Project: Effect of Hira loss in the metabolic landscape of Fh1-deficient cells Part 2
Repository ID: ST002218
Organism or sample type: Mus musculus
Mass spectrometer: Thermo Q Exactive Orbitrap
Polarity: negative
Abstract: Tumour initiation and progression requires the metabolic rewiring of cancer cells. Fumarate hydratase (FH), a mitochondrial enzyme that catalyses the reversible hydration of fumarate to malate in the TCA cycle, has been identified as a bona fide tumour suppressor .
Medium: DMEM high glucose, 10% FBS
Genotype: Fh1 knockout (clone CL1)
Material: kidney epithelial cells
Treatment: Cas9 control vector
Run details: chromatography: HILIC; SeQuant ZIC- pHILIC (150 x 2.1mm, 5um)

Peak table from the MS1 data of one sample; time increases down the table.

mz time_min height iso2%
192.051 8.82 3.0e5 -
97.030 8.82 1.1e5 -
221.150 8.82 1.0e5 -
456.132 8.85 1.3e5 -
370.125 8.85 1.2e5 -
368.125 8.87 2.1e5 -
217.037 8.87 1.1e5 -
201.038 8.91 8.9e4 -
118.051 8.93 1.1e6 -
232.094 8.93 3.3e5 -
427.126 8.93 1.5e5 -
141.017 8.93 1.3e5 -
248.058 8.93 9.8e4 -
592.190 8.93 9.1e4 -
125.900 8.93 8.9e4 -
330.123 8.95 1.2e5 -
215.042 8.95 1.1e5 -
178.072 8.97 1.0e6 -
369.121 8.97 8.6e5 -
275.054 8.97 6.7e5 37
186.088 8.97 4.6e5 -
95.976 8.97 2.2e5 -
300.112 8.97 1.6e5 -
254.078 8.97 1.4e5 -
210.081 8.97 1.2e5 -
283.030 8.97 9.9e4 -
80.917 8.99 1.5e5 -
465.198 8.99 1.1e5 -
525.219 8.99 9.6e4 -
463.094 8.99 8.8e4 -
119.035 9.01 9.9e5 -
71.014 9.01 7.9e5 -
390.145 9.01 7.5e5 -
87.009 9.01 7.3e5 -
116.929 9.01 3.0e5 -
170.102 9.01 1.5e5 -
381.102 9.01 1.1e5 -
344.099 9.01 1.0e5 -
153.017 9.01 1.0e5 -
234.042 9.01 8.9e4 -
383.115 9.03 2.8e5 -
217.037 9.03 2.7e5 -
215.044 9.03 1.7e5 -
239.077 9.03 1.7e5 -
74.025 9.03 1.2e5 -
270.102 9.03 9.4e4 -
94.030 9.03 9.0e4 -
188.068 9.03 9.0e4 -
273.121 9.05 7.9e5 -
180.060 9.05 3.4e5 -
393.134 9.05 2.3e5 -
401.076 9.05 1.1e5 -
215.047 9.05 8.6e4 -
117.019 9.08 1.2e6 -
191.067 9.08 1.0e6 -
358.136 9.08 4.0e5 -
350.166 9.08 3.1e5 -
601.232 9.08 1.7e5 -
391.148 9.08 1.6e5 -
361.125 9.08 8.8e4 -
149.046 9.10 2.8e5 -
146.082 9.10 1.3e5 -
219.184 9.10 1.0e5 -
418.173 9.10 1.0e5 -
101.024 9.12 1.2e6 -
320.097 9.12 1.6e5 -
135.082 9.12 1.4e5 -
326.146 9.12 1.2e5 -
386.183 9.12 8.5e4 -
141.092 9.14 2.3e5 -
169.066 9.14 9.3e4 -
237.092 9.14 8.8e4 -
260.980 9.16 7.3e5 -
307.095 9.16 3.3e5 -
531.185 9.16 2.0e5 -
293.011 9.16 1.5e5 -
115.921 9.16 1.2e5 -
155.071 9.16 1.2e5 -
166.040 9.16 1.1e5 -
243.087 9.16 1.1e5 -
298.047 9.16 9.3e4 -
146.013 9.16 9.2e4 -
94.981 9.18 1.2e6 -
73.030 9.18 9.6e5 -
72.009 9.18 6.0e5 -
200.054 9.18 4.2e5 -
176.010 9.18 3.9e5 -
251.165 9.18 2.0e5 -
248.054 9.18 2.0e5 -
178.007 9.18 1.5e5 -
387.098 9.18 1.3e5 -
172.993 9.18 1.1e5 -
259.105 9.18 9.4e4 -
233.044 9.18 9.3e4 -
260.075 9.18 8.8e4 -
211.084 9.20 1.2e6 -
308.058 9.20 3.7e5 -
281.073 9.20 1.4e5 -
376.092 9.20 1.4e5 -
104.035 9.20 1.0e5 -
